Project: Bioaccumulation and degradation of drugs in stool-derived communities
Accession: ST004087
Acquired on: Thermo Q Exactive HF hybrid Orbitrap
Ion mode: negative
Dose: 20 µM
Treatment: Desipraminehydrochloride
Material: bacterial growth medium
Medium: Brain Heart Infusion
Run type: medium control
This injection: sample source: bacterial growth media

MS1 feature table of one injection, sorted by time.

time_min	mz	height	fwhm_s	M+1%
0.68	245.895	3.2e5	5	-
0.68	103.919	3.0e5	4	-
0.68	170.884	2.8e5	6	-
0.68	213.916	2.3e5	4	-
0.68	257.819	1.9e5	6	-
0.68	141.867	1.9e5	7	-
0.68	231.943	1.5e5	5	-
0.68	337.957	1.3e5	2	-
0.68	124.040	1.2e6	6	7
0.68	248.922	1.2e6	6	-
0.68	239.904	9.2e5	4	-
0.68	264.088	6.0e5	6	18
0.68	102.985	5.5e5	4	-
0.68	207.918	4.9e5	5	-
0.68	320.110	4.5e5	6	-
0.68	337.993	4.5e5	4	-
0.68	122.893	3.1e5	5	-
0.68	388.136	2.9e5	4	-
0.68	240.902	2.8e5	4	-
0.68	195.953	2.8e5	6	-
0.68	186.897	2.6e5	6	-
0.68	184.007	2.3e5	9	-
0.68	292.896	2.3e5	4	-
0.68	255.822	2.2e5	7	-
0.68	141.055	1.9e5	4	-
0.68	315.099	1.8e5	11	-
0.68	278.068	1.8e5	6	-
0.68	208.856	1.8e5	7	-
0.68	112.971	1.8e5	7	-
0.68	149.912	1.5e5	3	-
0.68	60.475	1.4e5	4	-
0.68	60.474	1.3e5	5	-
0.68	202.929	1.3e5	8	-
0.68	419.215	1.3e5	6	-
0.69	149.027	9.6e5	7	-
0.69	114.055	8.7e5	9	-
0.69	272.093	3.1e5	11	-
0.69	351.918	1.9e5	5	-
0.69	63.992	1.6e5	7	-
0.69	163.928	1.5e5	6	-
0.70	239.067	1.3e6	3	13
0.70	316.102	1.5e5	7	-
0.70	417.199	1.4e5	5	-
0.70	272.076	1.4e5	7	-
0.71	221.078	4.0e5	4	-
0.71	153.019	2.9e5	4	-
0.71	349.116	2.9e5	5	30
0.71	265.104	8.8e5	5	16
0.71	168.041	5.6e5	2	-
0.71	232.028	3.9e5	9	-
0.71	269.078	3.3e5	5	-
0.71	172.007	2.2e5	9	-
0.71	290.009	2.1e5	3	-
0.71	111.008	2.1e5	6	-
0.71	256.065	1.7e5	6	-
0.71	253.047	1.5e5	4	-
0.71	370.126	1.3e5	4	-
0.72	101.024	1.1e6	2	-
0.72	128.017	8.5e5	4	-
0.72	375.189	8.4e5	6	19
0.72	190.050	7.6e5	7	-
0.72	306.131	4.3e5	7	-
0.72	411.131	4.3e5	6	-
0.72	126.055	3.5e5	4	-
0.72	209.004	3.1e5	18	-
0.72	405.199	2.9e5	4	-
0.72	227.140	2.8e5	11	-
0.72	102.055	2.5e5	3	-
0.72	352.118	2.1e5	6	-
0.72	394.141	2.0e5	4	-
0.72	255.062	1.9e5	4	-
0.72	590.247	1.7e5	4	-
0.72	197.093	1.7e5	6	-
0.72	368.219	1.6e5	6	-
0.72	100.076	1.6e5	2	-
0.72	343.126	1.5e5	3	-
0.72	360.142	1.4e5	6	-
0.72	448.184	1.4e5	6	-
0.72	385.993	1.4e5	5	-
0.72	345.142	1.3e5	6	-
0.73	188.949	9.8e5	3	-
0.73	175.061	5.9e5	8	-
0.73	157.011	5.1e5	3	-
0.73	186.045	4.1e5	2	-
0.73	320.074	3.4e5	3	-
0.73	144.959	2.9e5	3	-
0.73	190.017	2.7e5	5	-
0.73	112.040	2.5e5	4	-
0.73	171.946	2.4e5	4	-
0.73	280.130	2.2e5	3	-
0.73	179.001	2.1e5	6	-
0.73	243.060	2.0e5	6	-
0.73	299.089	1.7e5	5	-
0.73	291.200	1.7e5	9	-
0.73	306.095	1.4e5	5	-
0.73	218.013	1.2e6	3	-
0.73	209.066	6.4e5	2	-
0.73	216.056	6.2e5	3	-
0.73	292.115	4.0e5	3	-
0.73	527.252	3.8e5	7	41
